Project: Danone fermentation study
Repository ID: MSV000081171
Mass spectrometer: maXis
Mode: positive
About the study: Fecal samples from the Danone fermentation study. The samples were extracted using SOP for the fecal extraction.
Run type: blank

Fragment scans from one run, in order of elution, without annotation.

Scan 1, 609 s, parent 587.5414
<MZ>585.5869 585.5385 585.4799 585.3370 584.5391 584.3698 583.9103 583.4775 541.2770 529.3418 526.2477 519.9577 507.2455 506.9745 467.3184 459.0534 451.0863 442.4178 416.9777 366.1394 337.1126 311.3112 310.3183 305.1746 277.1804 242.2750 226.9520 218.9269 209.1182 107.9689 87.0440</MZ>
<abundance>54 100 46 61 52 39 44 34 38 44 57 36 41 41 62 36 33 51 43 48 36 33 33 43 31 31 44 46 36 56 49</abundance>

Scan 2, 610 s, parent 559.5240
<MZ>559.5178 557.9330 557.5008 557.4459 557.3932 557.2809 545.3693 545.2200 539.4061 519.0056 515.3564 515.3142 511.9334 497.1748 475.8860 468.3132 466.3605 463.2760 445.0604 404.3230 331.9509 319.1326 310.9795 282.2793 265.1423 261.1745 246.1102 230.1772 226.9543 190.8940 189.0546 145.0873 134.9453 123.0399 88.0457 87.0422</MZ>
<abundance>100 2 18 3 5 2 2 2 2 2 1 6 2 2 2 2 2 2 2 2 1 2 2 1 3 1 2 2 3 1 1 2 2 2 2 1</abundance>

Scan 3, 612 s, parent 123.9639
<MZ>123.9633 107.0570 83.0608</MZ>
<abundance>100 24 31</abundance>

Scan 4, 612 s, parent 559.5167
<MZ>559.5151 557.8470 557.4969 557.4030 557.2726 556.3965 556.3613 543.4006 533.7797 491.4364 491.0497 489.2451 471.0389 469.2658 458.2853 457.2701 427.2635 282.2787 274.0931 242.2868 230.8742 227.0287 213.1136 201.0739 186.9342 183.0703 117.9579 90.9747 89.0593 87.0449</MZ>
<abundance>100 2 11 3 3 2 3 1 1 1 2 1 1 2 2 2 1 1 1 2 2 1 2 1 1 1 1 2 2 2</abundance>

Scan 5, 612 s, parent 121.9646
<MZ>121.9641 80.0490</MZ>
<abundance>100 8</abundance>

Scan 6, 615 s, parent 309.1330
<MZ>309.1327 307.1530 289.1092 268.0646 265.1382 184.9902 175.0317</MZ>
<abundance>100 10 5 6 5 5 12</abundance>

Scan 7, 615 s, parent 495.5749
<MZ>493.5447 493.3110 493.2207 492.5385 492.4282 479.0042 476.3991 476.3162 453.2597 450.5111 438.9671 402.3951 399.8152 395.2918 372.9074 366.9742 359.1098 339.9810 329.1648 281.8207 274.8024 271.2753 258.9528 253.2738 230.9849 226.9520 226.9328 211.1830 206.8637 191.0868 133.0823 102.0684 101.0740 89.9645</MZ>
<abundance>84 61 100 100 26 25 33 38 30 29 38 24 26 46 37 29 34 37 29 28 29 26 25 28 26 51 28 28 24 33 36 43 47 28</abundance>

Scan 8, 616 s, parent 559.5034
<MZ>557.5055 557.3599 556.4495 556.4163 552.7305 550.2714 541.3758 516.3302 515.3190 491.2547 470.2808 456.3043 449.7643 429.1313 414.9569 401.7359 393.3004 383.2295 368.9689 357.1770 352.2132 337.0992 322.1241 320.9564 298.1511 288.9674 206.1415 165.1673 137.0558 124.1249 87.0418</MZ>
<abundance>100 59 35 35 42 33 33 45 83 45 36 42 46 32 39 29 36 33 29 33 30 32 30 33 43 38 62 45 29 36 32</abundance>

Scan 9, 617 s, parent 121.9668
<MZ>121.9657 97.9997</MZ>
<abundance>100 6</abundance>

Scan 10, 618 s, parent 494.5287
<MZ>494.5342 492.5606 492.4814 492.4251 491.3586 478.9874 472.8016 462.9857 446.8061 437.9946 436.5027 425.2158 424.0091 369.6571 368.0153 357.1646 335.1840 284.2838 264.9849 258.9398 256.2615 242.2430 241.1917 144.1377 87.0438</MZ>
<abundance>100 6 3 3 2 3 3 3 3 4 6 2 3 5 3 4 3 5 2 3 3 3 4 3 4</abundance>

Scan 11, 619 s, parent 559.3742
<MZ>559.3792 557.5028 557.4284 557.3714 557.2941 557.1870 556.9827 556.3250 555.7787 554.4924 539.5328 530.8591 524.3215 516.3205 515.3130 490.9438 425.2217 406.3318 399.2486 379.1020 378.9776 357.1223 333.0161 280.9967 270.1434 224.0660 220.9312 216.9002 203.1367 189.0197 158.9599 116.0785 89.0621 87.0481</MZ>
<abundance>100 8 3 19 4 5 3 4 5 3 4 3 4 4 27 3 5 4 4 4 5 3 4 5 6 4 4 3 9 5 5 5 7 5</abundance>

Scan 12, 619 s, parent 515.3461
<MZ>513.8055 513.5044 513.4022 513.3436 512.5471 512.3854 511.6216 510.5439 503.8616 469.3203 455.2703 445.0326 360.9955 331.1556 312.0436 294.9418 260.2008 258.1137 240.8951 221.1392 178.9925 177.1149</MZ>
<abundance>50 65 82 80 85 60 48 55 85 62 50 100 68 48 50 53 58 60 50 62 43 58</abundance>

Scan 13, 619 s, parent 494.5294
<MZ>494.5313 492.8016 492.5566 491.2837 453.0174 448.2299 426.2171 404.2147 404.1784 403.1001 359.2216 313.1363 286.9831 270.2825 257.2557 256.2646 242.2535 241.0418 212.2409 210.8551 200.1121 184.1164 90.9765</MZ>
<abundance>100 4 3 3 5 2 4 2 3 3 4 2 2 4 4 3 5 3 3 4 3 3 6</abundance>

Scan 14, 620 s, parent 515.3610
<MZ>515.3618 513.4067 513.3468 513.2254 512.4937 512.4458 512.3104 474.9744 471.0756 469.3212 449.0723 448.9872 445.3458 445.2408 427.7868 427.2855 399.2267 382.9860 377.9747 377.8499 312.0181 293.0748 265.1419 249.9119 215.0132 158.9650 91.0548</MZ>
<abundance>100 12 9 5 7 4 5 4 4 10 4 4 5 6 6 5 4 5 5 5 5 9 4 5 5 7 4</abundance>

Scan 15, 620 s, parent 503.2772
<MZ>503.2844 501.4757 501.3768 501.3135 501.2739 501.2174 500.3983 500.2647 457.2827 457.2415 437.2372 433.2626 416.0446 415.2166 414.9827 371.1603 369.2495 367.0438 366.0897 365.1589 357.1105 347.2307 340.9199 339.1081 338.1037 302.1691 271.8526 206.1308 205.0686 132.9845 99.0813</MZ>
<abundance>100 4 15 4 4 5 9 4 23 4 4 4 5 5 5 4 4 5 4 6 4 5 5 5 6 5 4 6 5 4 5</abundance>

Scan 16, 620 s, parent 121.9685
<MZ>121.9667 120.0135</MZ>
<abundance>100 5</abundance>

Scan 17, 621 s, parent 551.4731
<MZ>551.4656 549.3936 549.3546 549.2281 548.5577 548.4504 539.4273 532.9884 528.9745 509.3640 481.1832 477.2585 358.2425 337.1034 299.2963 298.3480 288.8901 287.9729 282.2816 234.0773 227.1247 218.9240 215.1472 203.1276 133.9854 133.0824 130.1599 117.9596 117.0573 81.0307</MZ>
<abundance>54 14 18 15 13 16 19 14 16 17 15 14 15 18 18 100 15 19 14 16 16 16 15 16 18 22 20 20 17 14</abundance>

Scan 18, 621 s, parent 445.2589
<MZ>443.3329 443.2965 443.2551 443.1775 442.9860 442.3948 404.8854 403.1726 400.2554 399.2311 391.2004 390.6872 389.6895 360.9308 353.6830 345.2515 341.1883 329.0459 315.0959 311.1240 309.2546 285.1613 259.0325 255.0514 253.1430 217.0792 174.8825 170.0523 164.1141 140.0465 135.0454 133.0605 131.0107 90.9763</MZ>
<abundance>100 54 35 11 11 13 13 12 15 38 11 15 15 16 23 11 21 18 11 13 13 18 15 11 14 15 18 13 11 19 11 23 18 22</abundance>

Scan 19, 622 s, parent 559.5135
<MZ>559.5164 557.4302 557.4015 557.3286 556.4058 556.3525 555.9259 525.3530 519.4570 518.9224 516.3262 515.3215 513.3769 495.8412 493.2557 470.3224 425.2155 419.2802 399.2335 374.9500 354.9916 343.2178 337.0993 289.1672 282.2365 281.2897 252.9945 243.1104 242.2915 233.1768 217.1009 176.0605 134.9610 103.0126 90.9731 87.0432</MZ>
<abundance>100 4 2 2 3 3 2 1 2 2 2 6 2 2 2 3 2 2 2 2 2 2 4 2 2 2 3 2 2 2 2 2 2 2 2 2</abundance>

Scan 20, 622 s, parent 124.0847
<MZ>124.0864 112.0901 100.9489 84.0426</MZ>
<abundance>100 1 2 2</abundance>

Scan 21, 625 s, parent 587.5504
<MZ>587.5481 585.5342 585.4605 585.3751 585.0699 584.8809 584.5220 584.4559 584.4028 546.8849 546.0153 539.9338 520.5560 515.2689 514.5238 473.2156 445.2774 443.1937 420.9504 417.0603 377.7856 367.0856 352.9019 345.2259 313.2386 310.3080 290.9691 282.2737 242.2836 206.1348 101.0690</MZ>
<abundance>100 4 2 2 2 2 1 1 3 2 2 2 1 2 2 1 2 2 1 1 1 2 1 2 1 1 2 2 4 2 4</abundance>

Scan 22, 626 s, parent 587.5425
<MZ>587.5507 586.0378 585.5831 585.4983 585.3569 585.0285 584.0550 558.2061 519.0792 515.4928 452.9577 438.8046 420.3146 383.0142 343.1540 311.3083 310.3062 301.1189 284.9445 280.1068 256.9534 249.9648 236.1410 208.0077 187.0924 99.0678 97.1020 89.0608 75.0436</MZ>
<abundance>100 2 2 3 2 3 1 1 2 2 2 2 2 2 2 2 1 2 2 2 1 2 2 2 2 2 2 2 1</abundance>

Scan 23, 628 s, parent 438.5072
<MZ>438.5034 434.8999 396.9660 390.7078 389.7213 379.0521 373.2761 337.1018 311.0117 299.9754 283.9500 270.9933 231.0170 187.2220 107.9661 101.0721 87.0470</MZ>
<abundance>100 4 2 2 3 2 2 2 2 1 2 2 2 2 3 2 5</abundance>

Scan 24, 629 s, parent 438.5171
<MZ>436.7906 436.2271 435.2972 435.2531 430.8235 424.8235 424.2285 410.3807 368.1623 338.1042 303.8182 266.1404 218.9185 204.1222 186.2247 177.1122 175.0391 163.0763 132.9850 115.1041 113.1285 87.0436</MZ>
<abundance>60 29 100 31 38 65 38 35 40 29 38 29 31 40 36 47 64 42 47 51 40 60</abundance>

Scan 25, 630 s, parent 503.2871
<MZ>503.2816 501.3813 501.3456 501.2944 485.3859 462.9951 459.2928 459.1109 458.2948 457.2779 438.2902 437.2328 435.2065 418.9863 418.2272 417.2603 415.2477 385.1600 368.9895 366.1325 336.9764 302.9391 269.0014 184.9946 184.8864 175.0318 158.9649 149.1116 109.1000</MZ>
<abundance>100 17 9 7 4 3 3 3 3 4 5 9 3 5 5 3 5 4 5 3 5 3 3 3 3 3 4 3 4</abundance>
